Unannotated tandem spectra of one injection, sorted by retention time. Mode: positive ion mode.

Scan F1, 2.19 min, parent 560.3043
m/z 70.068;15 141.106;41 169.099;23 175.214;9 185.164;10 201.123;11 203.105;11 217.123;35 227.115;9 230.257;10 231.105;15 235.070;10 245.117;100 246.121;42 316.185;11 360.184;13 392.178;11 477.201;9.

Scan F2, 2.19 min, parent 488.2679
m/z 70.066;8 84.043;7 120.081;27 136.073;9 139.161;7 155.940;7 211.138;8 217.136;40 218.142;11 219.118;9 244.132;58 245.119;100 246.123;11 254.147;7 326.846;7 328.144;7 341.181;45 342.179;9.

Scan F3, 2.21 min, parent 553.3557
m/z 130.053;3 147.078;15 183.150;14 197.131;3 211.146;27 212.149;3 227.104;6 244.132;100 245.133;10 310.213;4.

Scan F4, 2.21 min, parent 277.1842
m/z 70.067;27 84.047;36 86.098;28 98.061;14 101.071;9 115.091;12 130.053;20 142.116;10 147.077;31 169.132;18 183.149;100 199.112;9 211.145;52 212.149;11 227.102;16 228.173;8 244.129;32 264.206;9.

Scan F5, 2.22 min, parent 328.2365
m/z 68.052;3 70.066;12 71.069;4 86.098;7 169.136;5 172.052;4 183.149;12 190.033;9 211.143;3 215.141;100 215.824;3 216.145;13 217.143;3 226.126;4 229.158;16 276.167;4 322.172;4.

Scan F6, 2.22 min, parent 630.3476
m/z 120.083;3 129.103;8 147.080;6 215.144;3 217.124;4 222.120;6 227.108;8 240.139;6 244.131;100 245.133;22 359.204;4 369.199;10 387.207;6 391.198;8 392.195;4 484.246;6.

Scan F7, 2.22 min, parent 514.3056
m/z 127.090;13 155.083;41 159.078;16 169.135;9 187.071;19 197.130;23 243.135;26 254.153;9 256.130;18 261.146;10 284.126;100 285.128;12 302.139;16 318.169;11 383.193;11 397.210;7 415.220;81 416.222;16.

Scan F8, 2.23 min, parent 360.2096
m/z 70.068;9 86.100;8 104.054;17 120.084;8 153.099;4 167.084;4 181.098;9 183.141;4 184.090;5 201.114;5 215.079;5 217.140;10 229.157;100 230.157;15 247.130;4 303.105;4 328.161;5 349.155;4.

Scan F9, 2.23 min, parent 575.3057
m/z 70.068;11 115.089;7 120.084;28 198.125;12 211.141;11 216.098;11 217.134;64 226.121;27 234.119;15 244.133;14 245.130;44 246.134;15 331.163;43 332.175;11 342.182;8 428.213;100 429.215;22 575.311;50.

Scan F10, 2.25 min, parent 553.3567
m/z 147.079;13 183.151;16 197.131;3 211.146;23 227.105;5 244.132;100 245.134;9 310.213;5.

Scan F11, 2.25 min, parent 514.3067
m/z 70.068;9 127.085;7 155.083;49 159.076;12 169.134;16 187.072;17 197.130;37 243.136;25 256.134;17 284.127;95 285.132;11 302.136;12 318.171;15 383.192;10 397.211;10 401.208;6 415.220;100 416.222;11.

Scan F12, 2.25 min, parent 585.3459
m/z 118.087;38 183.147;16 197.135;19 198.124;67 212.103;17 213.092;21 226.121;83 227.105;22 230.112;18 339.194;18 355.160;35 357.178;39 375.190;26 440.268;24 454.233;18 455.222;38 468.241;26 472.238;100.

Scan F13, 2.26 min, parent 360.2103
m/z 70.068;10 86.099;4 104.055;17 116.071;4 120.081;20 140.110;4 181.098;6 183.151;5 185.123;4 201.108;7 217.130;29 218.139;7 222.090;3 229.155;100 230.158;22 231.157;4 247.120;10 263.133;4.

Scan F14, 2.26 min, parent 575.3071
m/z 70.069;11 115.089;8 120.084;30 195.114;8 198.120;13 211.141;8 216.100;11 217.133;74 218.138;15 226.121;30 234.106;10 244.128;8 245.129;39 331.162;59 332.162;10 342.175;9 428.214;100 429.218;21.

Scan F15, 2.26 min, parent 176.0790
m/z 93.054;3 103.056;4 120.048;8 130.069;22 131.070;6 158.063;15 159.069;100 160.072;10 174.089;4.

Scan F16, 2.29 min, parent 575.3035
m/z 70.066;7 120.083;28 189.140;9 198.121;9 216.096;13 217.133;93 218.138;14 226.121;27 234.108;12 245.129;49 246.131;10 314.141;15 323.174;9 331.164;41 332.163;15 342.184;6 428.215;100 429.214;20.

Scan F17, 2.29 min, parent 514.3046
m/z 132.102;18 155.084;40 159.074;27 183.147;23 187.071;25 197.132;17 198.133;15 217.128;17 229.153;87 243.135;26 244.135;18 254.151;17 256.128;26 284.125;91 302.141;19 318.171;18 355.204;15 415.219;100.

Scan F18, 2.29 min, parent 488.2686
m/z 70.066;9 98.062;20 116.074;8 120.084;35 136.077;8 147.079;14 201.140;8 211.147;8 217.136;43 218.145;11 227.101;9 233.131;15 244.130;97 245.126;50 246.134;9 341.181;100 342.182;23 376.186;9.

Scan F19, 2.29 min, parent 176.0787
m/z 68.015;8 93.054;9 105.044;6 109.079;6 110.060;5 120.046;15 128.053;5 130.071;26 135.063;6 144.045;14 158.058;12 159.069;100 161.047;7 162.060;5 174.088;7.

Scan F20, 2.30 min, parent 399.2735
m/z 70.072;4 71.073;4 72.085;11 86.100;5 143.117;6 183.153;6 187.129;3 229.156;100 230.158;15 262.113;4.

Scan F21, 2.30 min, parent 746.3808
m/z 147.114;29 195.082;18 217.135;82 226.154;30 230.115;14 244.167;100 245.156;19 259.078;23 264.132;18 292.127;13 350.096;14 356.124;31 391.212;17 475.194;14 488.283;23 504.198;13 682.359;25 683.360;27.

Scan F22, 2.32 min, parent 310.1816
m/z 70.069;22 71.071;9 104.055;27 120.084;27 121.033;10 121.089;10 129.100;18 130.084;12 147.116;22 154.075;9 179.116;9 181.128;9 217.135;24 218.134;12 226.158;12 244.168;100 247.133;14 300.173;11.

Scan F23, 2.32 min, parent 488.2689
m/z 70.066;5 116.071;4 120.083;29 147.079;22 183.153;4 195.114;9 211.142;9 217.134;55 218.137;10 227.108;9 233.126;9 244.131;100 245.126;34 246.139;4 261.127;6 341.183;93 342.185;8 343.183;6.

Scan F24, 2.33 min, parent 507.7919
m/z 181.099;23 182.100;18 191.084;47 208.105;20 209.089;28 217.121;100 245.095;18 263.144;23 266.129;44 295.146;16 314.174;67 328.187;23 345.174;27 346.149;46 363.178;64 473.217;35 474.220;24 476.271;20.

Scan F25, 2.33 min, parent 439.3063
m/z 70.064;13 86.098;16 111.086;5 116.076;9 169.117;6 183.151;100 195.117;8 200.137;15 211.147;61 212.144;5 213.126;35 217.119;5 229.159;55 230.126;10 298.110;5 324.223;13 326.208;64 327.210;14.

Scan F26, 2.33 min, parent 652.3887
m/z 126.056;8 208.111;14 209.098;7 211.145;11 217.119;28 226.121;6 229.152;6 276.170;10 296.163;8 314.172;100 315.173;15 321.192;6 322.176;8 339.207;15 427.246;6 436.251;7 634.349;8 635.367;6.

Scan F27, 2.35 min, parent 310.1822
m/z 70.068;18 84.081;16 104.053;5 120.085;23 129.103;5 130.089;13 147.112;34 148.116;3 181.109;3 209.124;5 217.134;28 218.139;5 226.155;5 227.137;5 244.167;100 245.158;14 300.171;13.

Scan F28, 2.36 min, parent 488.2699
m/z 98.063;9 120.081;39 130.054;9 136.076;16 147.079;12 183.148;9 187.111;9 195.109;9 217.134;54 218.146;10 233.125;11 234.132;12 244.129;66 245.128;35 246.128;9 261.124;24 341.184;100 342.187;9.

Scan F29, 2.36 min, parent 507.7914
m/z 181.098;33 183.148;14 191.086;16 208.106;14 217.119;100 255.114;23 266.127;36 300.136;20 314.177;57 328.164;21 329.166;19 346.157;20 363.180;27 392.160;17 473.220;22 474.207;27 476.262;17 491.230;16.

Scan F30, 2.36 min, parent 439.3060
m/z 70.070;18 86.097;11 116.078;7 159.067;5 183.151;64 184.154;8 211.145;77 212.151;8 213.120;16 216.127;7 227.162;5 229.155;100 230.158;7 239.083;5 326.208;49 327.208;8 329.027;6 372.187;5.

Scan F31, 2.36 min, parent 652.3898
m/z 181.099;8 207.107;5 208.106;26 209.107;6 211.139;4 217.121;29 218.120;6 226.118;12 294.186;6 314.171;100 315.176;13 321.196;8 322.179;12 339.200;16 419.224;5 427.258;11 436.249;5 634.350;13.

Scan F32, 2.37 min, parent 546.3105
m/z 70.067;9 116.072;12 143.122;12 170.066;6 171.108;5 217.133;5 233.130;100 261.126;59 262.127;8 273.113;7 279.133;11 280.144;4 332.167;5 340.145;5 357.233;5 376.190;17 377.188;6 540.317;5.

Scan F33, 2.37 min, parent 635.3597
m/z 86.099;17 211.146;9 217.122;47 218.127;7 223.183;4 229.156;14 243.126;4 244.138;18 295.110;10 296.162;11 314.173;100 315.175;14 341.184;23 342.183;9 391.232;14 392.225;5 419.226;7 427.245;7.

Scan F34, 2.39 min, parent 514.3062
m/z 159.077;12 187.072;10 229.156;100 230.160;8.

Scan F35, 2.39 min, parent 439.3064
m/z 71.879;4 98.060;6 116.073;16 156.003;4 183.151;86 195.110;6 203.034;5 211.146;79 212.149;9 213.129;6 226.151;5 229.156;100 230.158;12 284.124;5 324.234;5 325.226;5 326.209;48 327.212;9.

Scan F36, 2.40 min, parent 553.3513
m/z 183.149;28 184.112;5 195.077;11 211.146;12 212.104;43 229.156;100 230.119;8 239.137;7 244.132;10 245.115;5 267.136;8 308.166;6 309.145;15 325.187;14 326.178;7 343.194;14 423.224;8 440.245;14.

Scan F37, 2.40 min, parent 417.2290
m/z 105.056;7 120.084;20 121.087;7 122.024;8 127.088;90 128.103;6 155.082;100 156.090;7 202.110;10 216.122;7 217.133;20 218.146;7 232.146;6 244.164;15 245.153;7 263.144;11 302.151;6 343.141;7.

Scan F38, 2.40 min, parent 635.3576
m/z 116.071;4 196.059;5 211.142;5 217.121;28 218.127;5 229.153;13 244.133;7 272.155;4 294.183;8 296.159;13 302.151;4 314.170;100 315.177;10 322.171;4 341.186;11 391.231;8 420.239;4 427.268;6.

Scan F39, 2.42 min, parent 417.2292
m/z 70.067;19 115.044;5 116.071;17 120.084;12 127.089;96 128.095;10 155.083;100 156.084;19 159.094;5 202.111;9 216.125;5 217.134;6 244.164;5 245.130;5 257.122;5 263.136;5 274.158;12 302.146;7.

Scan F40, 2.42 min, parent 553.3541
m/z 167.084;7 183.152;8 184.113;11 195.076;11 211.144;36 212.104;29 229.156;100 230.156;7 239.143;12 267.137;8 307.171;7 308.160;8 309.147;24 325.185;19 326.183;12 343.196;18 440.248;20 441.245;8.

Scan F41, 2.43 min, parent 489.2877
m/z 70.069;11 86.096;8 116.072;14 136.078;45 183.150;60 184.147;6 201.130;8 211.144;88 233.129;100 234.131;14 245.132;13 261.124;41 262.119;7 263.141;10 279.137;27 280.134;6 374.209;9 376.182;11.

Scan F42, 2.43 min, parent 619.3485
m/z 104.056;12 120.081;12 129.106;8 147.112;7 201.107;12 202.109;6 226.160;14 229.109;17 244.167;100 245.140;6 328.160;9 358.154;15 376.166;24 391.235;14 392.234;6 408.188;6 473.244;7 488.282;9.

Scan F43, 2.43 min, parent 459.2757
m/z 70.066;11 98.060;8 126.058;11 167.115;6 169.135;59 170.138;15 186.093;7 195.114;10 197.127;31 207.096;6 229.155;20 247.111;9 263.138;100 264.142;24 267.069;9 333.947;8 360.189;81 361.189;25.

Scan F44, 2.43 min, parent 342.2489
m/z 70.067;14 84.048;7 86.100;9 87.102;9 110.074;12 120.067;10 130.066;8 139.086;7 140.148;9 155.097;10 158.096;9 183.157;15 197.149;8 204.135;15 207.032;8 211.148;9 213.148;8 229.157;100.

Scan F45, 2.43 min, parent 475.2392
m/z 82.068;5 104.060;6 159.095;7 171.079;35 173.105;5 183.149;5 191.091;6 194.116;4 215.107;4 217.134;4 219.080;17 229.155;100 230.154;8 233.119;4 235.096;4 263.137;15 264.150;6 298.781;5.

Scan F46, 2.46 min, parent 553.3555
m/z 70.070;3 167.084;7 183.152;13 184.111;7 195.078;7 211.146;17 212.105;45 229.158;100 230.159;11 239.141;6 267.137;6 307.178;5 308.165;6 309.148;18 325.190;26 326.179;10 343.201;13 440.250;20.

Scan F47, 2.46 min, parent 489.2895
m/z 70.068;7 116.074;19 120.081;7 136.079;43 183.151;83 184.157;8 211.146;91 212.147;10 233.131;99 234.133;10 245.132;11 261.127;100 262.128;14 263.139;15 279.138;48 280.137;8 374.210;15 376.187;28.

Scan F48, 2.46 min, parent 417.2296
m/z 70.065;10 86.100;3 116.076;6 120.083;14 127.088;40 153.096;3 155.084;100 156.089;8 159.116;5 217.134;8 218.139;3 229.159;3 246.132;4 263.138;7 302.151;7.

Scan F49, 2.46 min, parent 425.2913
m/z 70.066;16 86.096;19 98.063;10 116.069;17 169.135;100 183.150;78 184.156;9 197.130;43 198.121;8 211.145;86 212.146;13 213.167;5 215.149;12 229.156;8 244.172;7 310.208;12 312.197;9 313.186;6.

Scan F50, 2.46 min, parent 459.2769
m/z 70.068;5 72.085;3 98.066;4 100.112;3 126.052;3 166.089;5 167.117;8 169.135;50 183.148;4 197.132;17 213.115;3 222.157;3 229.157;11 245.126;3 263.140;100 264.139;18 360.194;78 361.197;18.

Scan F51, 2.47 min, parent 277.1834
m/z 70.068;38 86.097;79 125.073;29 139.089;21 153.072;19 167.084;100 168.082;15 183.151;68 184.111;41 193.135;14 195.075;41 196.070;15 211.140;30 212.105;89 229.153;23 239.144;38 249.141;12 263.140;15.

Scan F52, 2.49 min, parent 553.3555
m/z 70.067;5 167.084;6 183.150;12 184.111;8 195.080;6 211.144;14 212.104;34 229.156;100 230.159;7 239.140;5 267.135;6 308.162;4 309.148;16 325.187;22 326.175;7 343.197;8 440.249;14 441.252;4.

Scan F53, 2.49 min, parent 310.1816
m/z 70.066;21 84.085;19 104.055;10 120.084;20 129.107;14 130.087;10 131.108;9 147.115;56 151.091;10 217.135;45 218.127;14 226.159;13 238.148;15 244.165;100 245.159;24 255.112;10 300.173;15 301.166;10.

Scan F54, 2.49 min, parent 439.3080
m/z 70.067;6 86.098;4 98.062;5 126.056;6 183.151;45 184.152;6 211.144;41 229.156;100 230.162;7 326.210;64 327.213;11.

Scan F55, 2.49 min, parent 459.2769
m/z 70.064;4 98.061;9 166.084;3 169.135;38 170.136;7 195.112;10 197.130;29 217.129;3 263.141;100 264.141;11 360.193;71 361.194;15.

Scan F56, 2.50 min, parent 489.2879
m/z 70.066;6 116.071;10 120.085;8 136.077;11 137.078;5 154.075;9 172.112;4 183.153;9 211.146;24 217.135;11 229.152;5 233.127;16 234.132;4 245.129;100 246.135;10 261.131;9 263.136;20 279.136;5.

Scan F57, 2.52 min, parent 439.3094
m/z 70.068;8 86.098;7 98.061;6 116.074;4 183.151;39 184.153;6 211.146;29 212.150;5 229.157;100 230.160;10 326.209;82 327.213;9.

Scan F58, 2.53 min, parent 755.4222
m/z 184.109;9 195.073;6 212.105;56 213.108;8 226.122;4 229.156;100 230.159;19 309.152;7 316.150;10 343.195;7 355.162;4 385.210;5 423.229;4 440.250;46 441.255;13 510.218;5 528.235;4 553.337;4.

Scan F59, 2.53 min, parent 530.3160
m/z 84.083;5 120.084;9 127.088;12 136.080;5 146.079;5 155.086;24 183.143;7 223.145;5 229.156;100 230.156;14 242.099;8 245.127;10 284.145;9 286.179;15 302.155;7 315.978;5 383.222;7 399.199;5.

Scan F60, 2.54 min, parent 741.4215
m/z 155.081;17 183.149;33 213.114;17 217.131;12 230.117;100 240.174;14 245.135;17 252.142;13 268.161;13 284.137;14 313.186;15 337.227;46 366.225;13 440.250;19 484.291;52 498.267;13 512.287;51 513.293;25.

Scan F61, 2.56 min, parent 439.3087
m/z 70.068;8 86.099;11 98.063;10 116.072;7 126.058;4 183.152;38 184.153;5 211.146;37 212.148;5 229.156;100 230.159;4 326.208;77 327.209;10.

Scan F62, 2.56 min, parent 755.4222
m/z 86.098;5 167.083;9 184.111;5 195.078;7 212.105;66 213.107;4 229.157;100 230.159;8 309.146;6 316.150;7 326.172;5 343.196;9 413.203;7 423.221;7 440.250;68 441.252;16 482.225;4 527.245;7.

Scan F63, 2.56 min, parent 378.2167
m/z 70.070;29 86.096;23 115.049;12 157.062;52 158.062;16 166.089;15 167.082;77 175.071;37 183.141;15 184.110;44 201.121;30 203.068;16 212.105;70 229.154;100 230.163;15 239.137;21 308.158;12 309.142;44.

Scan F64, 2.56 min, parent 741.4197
m/z 155.080;30 183.150;22 217.132;29 218.138;10 230.114;100 240.173;13 245.128;14 252.135;15 285.202;11 302.149;12 337.223;29 365.216;27 484.291;39 485.293;12 497.274;12 512.287;56 513.287;9 594.325;12.

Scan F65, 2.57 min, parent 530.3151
m/z 110.074;4 120.081;6 127.089;27 155.083;47 156.083;5 164.115;4 184.159;4 217.136;13 229.155;100 230.161;14 233.083;5 252.138;5 286.173;18 302.148;10 383.227;20 384.226;9 393.206;7 394.226;6.

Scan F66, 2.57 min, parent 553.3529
m/z 167.082;12 183.148;13 197.129;7 200.140;24 212.107;14 213.129;8 229.156;81 266.153;7 307.180;7 309.137;18 325.202;8 326.209;100 327.217;10 331.157;7 343.201;14 344.183;17 382.130;7 439.292;7.

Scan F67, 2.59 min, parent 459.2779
m/z 70.068;8 98.064;9 120.082;7 126.057;6 166.089;9 167.112;4 169.135;44 170.140;4 197.132;17 198.134;6 263.141;100 264.139;20 360.192;89 361.197;21.

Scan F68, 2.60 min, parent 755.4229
m/z 167.083;6 184.113;12 195.078;6 203.066;6 212.104;84 213.115;6 229.154;100 230.158;15 309.152;10 316.155;8 326.173;6 343.201;7 405.192;5 413.204;5 423.224;6 440.247;65 441.244;9 482.212;4.

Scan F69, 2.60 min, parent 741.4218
m/z 155.082;25 183.159;29 211.147;12 217.135;36 230.114;100 240.170;19 245.127;30 252.128;19 284.134;13 302.147;18 337.223;53 365.222;41 440.252;15 484.291;46 485.286;12 497.272;16 512.284;75 513.282;31.

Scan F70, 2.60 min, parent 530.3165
m/z 127.090;6 155.082;32 183.154;4 184.156;4 217.136;8 229.155;100 230.176;3 240.168;7 245.131;6 255.112;3 284.133;5 286.171;11 345.661;4 383.231;14 399.202;4.

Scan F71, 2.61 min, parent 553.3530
m/z 116.071;6 155.124;6 200.139;27 201.145;13 211.144;21 228.139;9 229.155;86 230.157;10 244.138;8 282.183;5 325.197;6 326.207;100 327.205;30 343.192;10 344.178;15 403.461;5 411.710;5 439.199;5.

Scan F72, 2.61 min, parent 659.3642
m/z 108.979;7 120.081;21 141.106;14 169.099;16 199.110;23 212.113;6 217.128;12 227.103;36 228.111;15 229.120;22 245.121;16 247.126;8 316.166;9 344.178;100 345.184;18 444.235;7 491.262;13 589.307;6.

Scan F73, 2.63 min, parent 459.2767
m/z 70.065;5 98.062;6 126.059;4 169.135;40 170.141;4 197.129;21 198.131;4 251.138;4 263.140;100 264.143;18 360.194;41 361.193;13 362.191;4 364.222;7.

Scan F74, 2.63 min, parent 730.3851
m/z 70.068;4 147.112;10 167.083;7 215.086;3 217.134;20 226.154;12 243.083;4 244.168;100 245.165;8 340.133;13 391.235;4 488.284;14.

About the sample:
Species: Pseudomonas aeruginosa
Acquired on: microTOF LC
Run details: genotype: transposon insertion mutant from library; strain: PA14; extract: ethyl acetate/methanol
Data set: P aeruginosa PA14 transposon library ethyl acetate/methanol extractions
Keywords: proteomics
MassIVE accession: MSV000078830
